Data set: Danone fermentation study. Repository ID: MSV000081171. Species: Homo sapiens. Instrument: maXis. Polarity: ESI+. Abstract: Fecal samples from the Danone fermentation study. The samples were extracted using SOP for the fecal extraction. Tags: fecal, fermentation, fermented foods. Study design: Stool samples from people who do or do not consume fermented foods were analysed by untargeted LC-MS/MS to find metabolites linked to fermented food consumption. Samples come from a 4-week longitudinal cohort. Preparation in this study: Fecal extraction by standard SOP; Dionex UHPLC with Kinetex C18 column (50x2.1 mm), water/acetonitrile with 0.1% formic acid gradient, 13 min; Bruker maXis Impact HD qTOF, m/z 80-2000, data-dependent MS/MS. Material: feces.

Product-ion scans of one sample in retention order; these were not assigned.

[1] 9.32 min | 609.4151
[[81.032,4], [99.080,3], [117.093,5], [157.105,2], [157.123,3], [175.131,3], [186.124,6], [215.143,5], [233.175,3], [234.175,2], [244.169,4], [247.829,4], [267.173,3], [273.190,2], [291.217,2], [302.210,2], [302.714,2], [331.206,2], [380.247,3], [389.256,2], [409.268,3], [438.296,3], [447.289,2], [467.312,3], [505.334,2], [563.376,3], [607.437,2], [607.757,2], [609.414,100]]

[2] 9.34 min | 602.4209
[[81.031,77], [87.044,38], [117.089,77], [157.105,65], [175.134,92], [186.125,58], [215.146,50], [233.174,41], [235.160,33], [244.167,44], [247.830,90], [248.165,45], [267.173,66], [273.186,81], [286.865,32], [302.208,52], [319.187,54], [351.225,64], [351.725,41], [380.249,34], [389.248,65], [400.258,30], [408.263,29], [438.292,63], [439.282,30], [444.355,37], [447.294,100], [467.307,35], [496.330,36], [505.333,55], [506.342,34], [525.353,40], [554.372,30], [563.380,50], [599.438,63], [600.420,71]]

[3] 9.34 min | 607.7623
[[101.096,28], [115.078,34], [117.091,83], [118.095,33], [157.123,34], [175.134,51], [186.132,42], [215.145,57], [233.176,34], [244.167,80], [247.831,61], [248.157,30], [267.178,100], [273.189,42], [302.206,54], [305.870,46], [325.214,50], [331.201,30], [371.247,50], [380.749,28], [389.253,63], [409.271,37], [438.284,62], [447.296,94], [467.313,43], [505.332,79], [506.330,35], [554.372,42], [563.379,76], [604.395,29], [605.467,51]]

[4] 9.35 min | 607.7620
[[99.081,71], [117.089,65], [157.105,47], [175.137,42], [186.126,100], [215.141,96], [244.166,39], [247.827,47], [248.162,38], [267.173,74], [273.183,33], [305.870,29], [331.222,32], [351.227,39], [371.238,46], [380.245,65], [387.232,40], [389.251,52], [408.255,29], [409.271,45], [429.272,35], [438.289,45], [447.294,86], [448.291,33], [467.307,56], [496.330,54], [505.335,86], [525.856,31], [563.372,41], [604.406,43], [605.424,45]]

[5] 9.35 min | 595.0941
[[81.033,22], [87.042,13], [99.079,21], [101.097,10], [108.086,58], [115.073,20], [117.091,100], [137.106,50], [157.106,17], [157.121,18], [166.129,23], [175.132,50], [176.791,10], [185.117,10], [186.125,34], [195.150,19], [195.805,36], [196.139,13], [215.150,34], [224.173,19], [233.173,35], [235.158,9], [244.165,11], [254.181,9], [273.192,9], [291.219,13], [293.210,10], [309.327,11], [310.310,39], [311.319,10], [331.217,10], [389.250,18], [390.257,11], [447.296,29], [505.336,26], [563.377,12]]

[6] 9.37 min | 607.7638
[[99.079,56], [117.091,86], [157.123,42], [175.134,71], [206.138,34], [215.142,95], [233.174,100], [244.167,76], [247.830,96], [248.164,50], [267.178,100], [273.186,85], [286.859,40], [305.873,65], [351.226,63], [371.245,46], [389.256,90], [409.272,48], [447.291,94], [448.297,37], [496.328,41], [505.329,62], [563.383,48], [604.409,38], [605.383,34]]

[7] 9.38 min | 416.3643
[[97.104,1], [109.102,1], [121.069,1], [122.074,1], [123.080,3], [133.102,1], [135.083,2], [136.083,1], [138.069,1], [145.099,1], [150.068,11], [151.075,55], [152.082,8], [153.082,1], [164.082,1], [164.115,1], [165.084,1], [166.165,1], [169.087,1], [177.092,5], [191.105,14], [192.110,2], [205.122,2], [206.130,1], [219.145,1], [222.965,1], [225.779,1], [261.185,1], [269.234,1], [286.906,1], [320.240,1], [345.274,1], [387.326,1], [414.260,1], [414.286,1], [416.365,100]]

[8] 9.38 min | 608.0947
[[81.030,61], [87.045,51], [99.083,49], [101.097,33], [117.090,76], [157.121,56], [175.132,64], [186.120,57], [215.145,64], [228.816,48], [233.180,31], [244.167,41], [247.826,99], [248.166,37], [267.177,90], [273.182,67], [286.861,50], [302.205,45], [306.201,44], [379.744,32], [380.244,43], [389.251,82], [409.269,30], [409.770,59], [447.293,51], [467.810,35], [496.327,35], [505.332,81], [563.376,100], [589.484,44], [604.414,38], [605.390,36], [605.467,30]]

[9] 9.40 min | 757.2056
[[81.031,53], [87.045,58], [99.079,80], [101.096,96], [115.075,31], [117.090,78], [118.092,40], [157.125,46], [166.127,31], [175.134,90], [215.143,36], [233.177,35], [267.178,64], [273.187,68], [302.208,38], [305.870,39], [325.221,83], [380.260,36], [389.256,100], [409.265,33], [411.360,29], [438.286,52], [438.791,30], [447.293,98], [467.308,73], [496.336,45], [505.338,67], [525.851,64], [554.369,33], [554.876,39], [563.375,40], [583.397,36], [621.416,69], [679.464,55], [755.508,30], [755.577,51]]

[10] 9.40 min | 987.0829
[[115.076,1], [133.089,2], [145.089,1], [172.062,1], [331.184,2], [415.369,1], [565.076,1], [592.386,1], [621.396,2], [641.506,2], [668.971,1], [675.479,2], [791.700,2], [807.286,2], [864.666,2], [901.282,2], [901.611,6], [902.138,7], [902.460,4], [902.529,3], [902.627,100], [902.866,2], [903.130,94], [903.629,60], [903.820,1], [903.944,3], [904.023,1], [904.140,22], [904.540,2], [904.631,9], [905.148,2], [906.157,2], [920.097,2], [934.639,2], [982.740,2], [984.635,2]]

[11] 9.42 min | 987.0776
[[175.118,2], [255.066,2], [259.128,3], [263.176,2], [303.217,2], [337.099,4], [384.241,2], [446.299,2], [460.971,2], [521.334,2], [620.534,2], [795.548,2], [796.538,3], [857.596,2], [901.528,2], [901.610,4], [901.645,3], [902.116,5], [902.626,100], [903.033,4], [903.128,88], [903.227,2], [903.382,2], [903.513,3], [903.632,61], [904.128,20], [904.631,8], [905.129,3], [905.636,3], [936.642,3], [965.523,2], [982.128,2], [982.582,3], [982.647,3], [983.707,3], [984.671,2]]

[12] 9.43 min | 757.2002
[[81.071,31], [99.080,62], [101.094,42], [115.074,30], [117.092,72], [157.117,39], [166.128,33], [175.131,67], [215.143,27], [233.171,40], [244.169,37], [247.830,44], [273.181,31], [305.874,67], [306.204,31], [325.213,26], [380.252,33], [389.247,69], [409.266,82], [438.290,41], [445.234,33], [447.293,85], [467.313,38], [496.328,100], [496.832,28], [505.331,50], [525.356,41], [525.847,34], [545.370,27], [554.379,29], [563.374,44], [583.403,49], [621.415,29], [679.451,34], [737.496,31], [755.566,35]]

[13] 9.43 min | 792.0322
[[87.046,14], [99.079,19], [101.093,12], [113.061,6], [113.138,9], [115.074,7], [117.089,11], [118.104,8], [125.095,8], [157.123,21], [159.134,11], [182.132,7], [187.037,8], [206.134,21], [215.165,18], [227.208,11], [235.162,9], [337.100,7], [365.137,9], [428.770,7], [446.235,10], [455.265,7], [533.335,7], [556.604,9], [622.538,7], [735.118,8], [736.505,13], [747.487,20], [768.541,8], [769.017,11], [788.040,7], [788.596,11], [789.046,23], [789.553,41], [790.056,29], [792.031,100]]

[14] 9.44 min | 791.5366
[[87.041,7], [99.082,20], [101.094,16], [115.076,10], [117.088,23], [157.116,12], [175.131,13], [177.115,10], [190.048,7], [203.128,11], [206.140,7], [215.161,9], [227.200,15], [235.164,8], [245.234,6], [291.214,6], [395.877,6], [429.280,10], [453.342,7], [455.768,6], [501.661,8], [505.348,8], [509.290,7], [657.489,8], [747.499,9], [768.528,10], [769.047,7], [787.546,13], [788.034,9], [788.435,7], [788.529,10], [789.051,26], [789.447,10], [789.554,58], [790.019,9], [791.536,100]]

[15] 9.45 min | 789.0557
[[81.062,10], [87.045,26], [93.074,11], [99.078,14], [101.069,17], [101.095,13], [117.090,10], [157.123,19], [190.901,10], [199.126,9], [215.145,9], [233.175,29], [235.170,15], [264.189,11], [340.917,13], [429.287,11], [447.299,10], [509.266,13], [538.374,10], [576.911,11], [620.475,9], [684.391,11], [699.521,13], [718.970,12], [747.507,18], [769.030,24], [785.516,38], [785.590,27], [785.841,13], [785.960,12], [786.024,57], [786.535,100], [787.037,47], [789.051,30]]

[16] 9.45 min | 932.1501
[[101.071,3], [115.075,2], [117.089,4], [175.132,7], [233.175,3], [244.181,2], [287.196,2], [328.222,2], [331.214,3], [360.752,4], [389.249,2], [621.421,5], [679.473,4], [795.543,2], [796.544,2], [844.068,3], [844.573,2], [872.887,2], [880.577,2], [880.649,2], [880.932,4], [895.576,4], [903.143,3], [928.133,3], [928.646,11], [929.165,20], [929.591,5], [929.672,19], [930.062,2], [930.174,15], [930.297,3], [930.640,20], [932.149,100]]

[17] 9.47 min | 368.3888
[[88.074,2], [95.081,1], [101.061,1], [102.094,1], [107.087,1], [111.117,1], [128.109,1], [135.115,1], [141.162,1], [144.142,1], [159.020,1], [160.946,1], [180.988,1], [196.140,1], [217.188,1], [228.860,1], [242.241,1], [309.141,1], [312.316,1], [365.132,1], [366.141,21], [366.444,1], [368.389,100]]

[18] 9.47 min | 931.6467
[[99.081,4], [115.074,2], [117.092,4], [157.121,1], [175.131,3], [186.122,1], [233.171,3], [331.223,1], [389.255,3], [445.273,2], [447.291,4], [505.333,1], [506.334,2], [563.380,4], [621.432,2], [679.419,1], [679.463,5], [680.459,2], [737.496,1], [738.502,2], [795.541,3], [845.589,2], [853.587,4], [854.601,1], [873.581,2], [879.362,1], [880.271,2], [880.620,1], [911.646,2], [921.765,1], [928.168,3], [928.642,4], [929.165,14], [929.672,15], [929.758,3], [931.645,100]]

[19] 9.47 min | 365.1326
[[81.069,1], [87.042,1], [102.091,1], [144.097,1], [161.034,1], [214.218,1], [236.108,1], [243.094,1], [325.166,1], [365.136,100]]

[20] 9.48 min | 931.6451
[[87.046,1], [99.080,1], [117.089,4], [175.134,2], [215.140,1], [233.177,1], [273.182,1], [291.218,1], [331.238,1], [331.732,1], [389.248,2], [447.292,1], [505.335,2], [561.360,1], [563.383,2], [603.411,1], [621.421,2], [622.422,1], [679.462,2], [680.465,1], [735.478,1], [737.501,2], [738.500,1], [795.549,2], [880.271,2], [880.947,1], [911.611,1], [921.650,1], [927.640,1], [928.162,2], [928.590,1], [928.659,5], [929.171,20], [929.669,21], [930.079,1], [931.646,100]]

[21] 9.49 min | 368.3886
[[122.093,2], [126.056,2], [144.134,1], [151.037,1], [173.176,1], [177.051,1], [200.196,1], [201.214,1], [219.061,1], [221.057,1], [227.187,1], [228.227,1], [233.071,1], [243.138,2], [243.220,3], [246.957,2], [263.164,1], [270.273,2], [285.018,1], [356.297,1], [366.068,4], [366.142,27], [366.346,2], [368.389,100]]

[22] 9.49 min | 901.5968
[[87.044,12], [99.077,3], [101.097,2], [117.087,3], [159.135,2], [175.136,4], [186.123,2], [200.120,2], [203.130,4], [215.161,2], [233.172,2], [313.203,2], [389.248,3], [445.284,2], [447.297,3], [505.338,4], [563.389,2], [621.411,2], [679.462,3], [680.469,2], [737.495,3], [796.556,2], [815.552,2], [843.557,2], [843.900,2], [878.595,9], [879.100,8], [879.612,2], [880.094,2], [880.627,2], [897.662,3], [898.692,3], [899.124,28], [899.625,22], [899.903,3], [901.601,100]]

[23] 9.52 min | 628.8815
[[81.045,3], [87.061,2], [99.099,5], [117.113,5], [175.167,3], [186.158,6], [233.223,2], [244.214,2], [247.875,4], [267.230,5], [273.239,3], [286.913,3], [302.272,2], [305.944,2], [313.262,3], [325.281,4], [331.290,3], [351.291,3], [380.320,2], [387.311,2], [389.327,4], [438.373,2], [447.366,3], [496.423,4], [505.431,4], [525.447,2], [563.482,2], [621.535,6], [625.609,4], [626.613,3], [628.882,100]]

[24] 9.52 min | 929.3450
[[81.047,5], [87.058,6], [99.098,14], [117.114,18], [157.151,9], [175.167,7], [233.218,12], [244.212,5], [273.242,5], [331.271,8], [337.175,5], [389.328,6], [447.377,16], [448.379,6], [505.431,20], [506.438,5], [561.473,5], [563.485,17], [619.520,7], [621.539,22], [622.551,8], [679.598,17], [680.592,6], [737.638,20], [738.642,11], [739.649,5], [795.686,14], [796.707,11], [853.757,14], [854.749,6], [911.804,10], [920.832,6], [921.830,5], [926.874,12], [927.370,13], [929.347,100]]

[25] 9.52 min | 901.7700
[[81.047,2], [87.061,14], [99.099,2], [101.117,2], [117.115,2], [175.166,2], [203.165,2], [229.183,2], [233.222,1], [258.208,2], [261.223,2], [327.272,1], [533.431,1], [563.480,2], [592.480,1], [649.539,2], [679.595,2], [735.635,1], [844.057,2], [849.752,2], [850.243,2], [858.975,1], [878.762,7], [879.265,10], [879.773,6], [881.755,2], [897.815,2], [898.297,2], [898.848,3], [899.066,2], [899.171,2], [899.295,21], [899.453,2], [899.710,2], [899.798,28], [901.772,100]]

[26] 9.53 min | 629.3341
[[81.062,3], [99.118,2], [117.135,5], [157.181,2], [175.198,4], [186.195,3], [215.225,3], [233.261,2], [244.259,3], [247.923,3], [267.276,4], [273.289,3], [286.964,2], [302.326,3], [306.324,2], [325.341,3], [331.340,2], [371.373,2], [389.402,2], [409.424,3], [438.455,2], [447.463,3], [467.992,2], [505.532,2], [554.579,2], [563.586,2], [621.654,2], [625.734,2], [627.345,2], [627.675,3], [627.729,2], [629.335,100]]

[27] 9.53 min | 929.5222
[[87.076,7], [99.118,7], [115.119,5], [117.135,18], [157.181,5], [175.199,16], [186.195,6], [233.266,8], [302.324,5], [331.332,6], [389.397,12], [445.443,5], [447.466,16], [448.480,4], [503.508,4], [505.527,20], [506.530,8], [563.591,15], [621.654,26], [622.660,6], [677.696,6], [679.717,26], [680.721,9], [737.779,21], [738.783,6], [795.844,16], [796.862,9], [853.909,14], [854.909,9], [911.977,10], [912.976,4], [927.049,10], [927.544,13], [927.990,5], [929.524,100]]

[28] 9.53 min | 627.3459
[[81.062,87], [99.120,41], [117.135,64], [175.200,43], [186.193,55], [215.224,50], [233.266,36], [244.258,100], [247.924,89], [267.283,38], [273.290,39], [286.964,34], [302.322,36], [306.325,45], [325.678,47], [331.332,29], [371.391,37], [389.399,56], [429.446,31], [438.454,77], [445.449,29], [447.461,80], [467.487,42], [467.994,38], [503.505,50], [505.526,79], [563.598,48], [564.594,29], [619.640,35], [621.661,64], [622.008,35], [625.734,88]]

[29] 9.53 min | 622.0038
[[81.060,47], [99.118,35], [101.136,22], [117.135,100], [157.163,21], [157.183,45], [175.200,52], [186.195,74], [215.225,51], [233.265,70], [247.924,80], [267.278,51], [273.289,53], [286.965,23], [305.987,39], [313.319,28], [331.334,21], [351.361,23], [380.392,67], [389.403,68], [409.424,44], [409.929,22], [438.456,34], [447.460,46], [467.485,29], [467.985,21], [496.517,24], [505.527,28], [525.551,39], [554.581,26], [563.595,37], [583.617,20], [618.978,27], [619.312,23], [619.598,68], [619.670,46]]

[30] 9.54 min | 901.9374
[[87.077,25], [101.135,2], [115.119,3], [117.137,2], [145.141,4], [157.181,2], [175.197,4], [203.204,6], [229.225,4], [233.261,2], [417.400,3], [447.466,2], [475.463,2], [591.606,2], [649.672,2], [737.784,2], [795.846,2], [820.870,2], [844.223,3], [849.895,2], [850.397,2], [856.420,3], [878.928,10], [879.435,10], [879.940,4], [880.449,3], [880.948,2], [897.996,3], [898.962,2], [899.462,23], [899.546,2], [899.605,4], [899.858,2], [899.965,24], [900.307,3], [901.943,100]]

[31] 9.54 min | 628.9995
[[81.060,5], [99.118,3], [117.134,4], [157.164,2], [175.201,2], [186.192,2], [215.227,2], [233.264,2], [244.260,3], [247.922,4], [248.258,2], [267.282,3], [273.292,2], [273.790,1], [286.968,2], [305.993,3], [313.318,2], [325.681,1], [331.338,2], [389.400,3], [409.424,3], [438.454,2], [438.960,2], [447.460,3], [467.488,2], [496.521,1], [505.526,3], [506.526,2], [525.551,2], [563.592,3], [621.660,4], [622.667,1], [625.732,2], [629.000,100]]

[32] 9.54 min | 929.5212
[[99.116,5], [115.118,10], [117.134,15], [157.181,8], [175.200,14], [233.264,7], [273.288,6], [313.315,8], [331.335,11], [360.892,4], [389.400,12], [447.461,16], [448.459,6], [505.528,20], [506.523,4], [563.592,25], [564.591,8], [619.633,5], [621.656,27], [622.658,6], [679.718,29], [680.724,12], [737.782,25], [738.789,10], [795.847,21], [796.855,10], [853.913,25], [854.910,8], [911.982,8], [921.495,6], [922.016,4], [927.041,8], [927.538,10], [929.520,100]]

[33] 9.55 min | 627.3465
[[81.061,29], [115.118,33], [117.135,73], [175.202,35], [186.195,87], [215.227,54], [233.261,31], [244.258,69], [247.926,60], [267.280,70], [286.970,36], [302.327,36], [305.988,47], [325.342,49], [389.397,52], [409.928,31], [438.451,34], [447.459,69], [467.487,53], [496.518,35], [505.525,32], [506.532,30], [563.588,48], [564.601,28], [621.651,100], [625.736,95]]

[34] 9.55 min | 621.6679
[[81.062,74], [99.119,32], [115.119,42], [117.134,89], [157.162,39], [175.200,48], [186.193,76], [215.228,51], [227.287,37], [233.264,32], [244.257,54], [247.925,64], [267.280,100], [273.289,71], [286.967,42], [302.325,51], [306.317,37], [331.340,35], [351.364,31], [380.394,93], [389.399,87], [409.423,69], [409.919,47], [437.448,31], [438.452,61], [447.462,67], [467.986,34], [496.514,42], [505.532,54], [506.530,36], [525.552,36], [563.594,55], [618.962,32], [619.608,92], [619.678,60], [619.722,42]]

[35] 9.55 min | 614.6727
[[81.062,54], [87.077,25], [99.118,45], [101.132,19], [108.127,48], [115.118,21], [117.135,100], [137.158,14], [157.183,28], [166.190,34], [175.198,37], [195.224,27], [195.878,20], [196.210,12], [204.232,22], [206.213,13], [215.232,54], [233.262,58], [273.301,14], [273.790,17], [292.328,16], [302.325,17], [313.321,12], [331.338,11], [371.384,10], [389.395,22], [447.462,29], [456.496,14], [483.528,10], [487.513,12], [505.527,23], [561.571,10], [611.625,15], [611.713,19], [612.687,13], [612.753,10]]

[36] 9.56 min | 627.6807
[[81.061,45], [99.117,34], [117.135,100], [175.202,26], [186.193,72], [215.224,33], [233.264,39], [247.924,49], [267.276,71], [273.292,40], [286.963,30], [302.320,25], [305.989,30], [317.294,25], [331.338,30], [345.030,33], [364.382,27], [371.377,28], [380.393,25], [389.400,44], [409.423,50], [438.459,44], [447.460,92], [448.466,28], [467.486,31], [496.526,39], [505.531,39], [506.534,29], [563.590,67], [621.651,43], [622.661,29], [625.733,65], [627.681,37]]

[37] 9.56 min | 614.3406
[[81.061,26], [81.102,16], [87.076,42], [99.120,35], [108.127,100], [115.120,24], [116.125,11], [117.135,77], [137.156,39], [157.181,33], [166.190,54], [175.198,85], [176.859,13], [186.196,41], [195.881,26], [206.217,28], [215.231,44], [224.254,11], [233.262,72], [235.256,13], [253.944,13], [264.286,13], [273.298,11], [279.301,11], [291.324,13], [331.336,17], [349.390,13], [389.397,28], [390.404,12], [447.464,51], [505.519,16], [563.589,24], [611.622,21], [611.709,14], [612.640,17], [612.701,11]]

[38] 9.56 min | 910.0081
[[87.076,45], [97.102,12], [99.118,57], [101.135,26], [102.140,11], [108.125,11], [115.121,44], [117.135,100], [137.158,12], [157.183,28], [159.200,12], [166.188,18], [175.199,83], [195.226,18], [200.198,9], [204.233,38], [215.243,13], [233.263,82], [234.265,13], [262.293,44], [262.793,10], [291.327,78], [309.345,11], [320.356,23], [349.390,32], [358.401,14], [367.406,14], [407.453,18], [465.518,9], [475.466,10], [533.536,11], [541.598,12], [907.267,12], [907.628,30], [907.940,20], [908.275,14]]

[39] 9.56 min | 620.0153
[[81.062,65], [87.077,33], [99.118,38], [117.136,99], [157.162,39], [175.200,66], [186.194,66], [206.219,25], [215.227,63], [233.260,41], [244.259,91], [247.924,96], [248.261,23], [267.279,90], [273.288,81], [273.789,22], [286.967,34], [302.320,57], [313.316,33], [331.348,35], [351.358,29], [371.383,23], [380.384,46], [389.399,69], [409.426,45], [429.447,27], [437.441,34], [438.458,100], [447.463,98], [467.487,59], [496.517,46], [503.506,27], [505.523,78], [563.593,36], [583.606,27], [617.720,32]]

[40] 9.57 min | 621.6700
[[81.061,49], [99.117,31], [101.135,27], [117.135,97], [157.164,34], [157.183,30], [175.198,64], [186.193,45], [215.226,55], [228.903,27], [233.263,43], [244.259,50], [247.924,100], [248.257,35], [267.280,78], [273.291,73], [286.970,31], [302.322,24], [305.989,25], [325.343,28], [331.345,38], [380.392,44], [389.398,52], [409.420,66], [409.923,29], [438.456,70], [447.462,61], [448.467,26], [467.489,57], [496.515,28], [505.525,40], [525.546,28], [563.591,40], [619.321,24], [619.599,68], [619.655,40]]
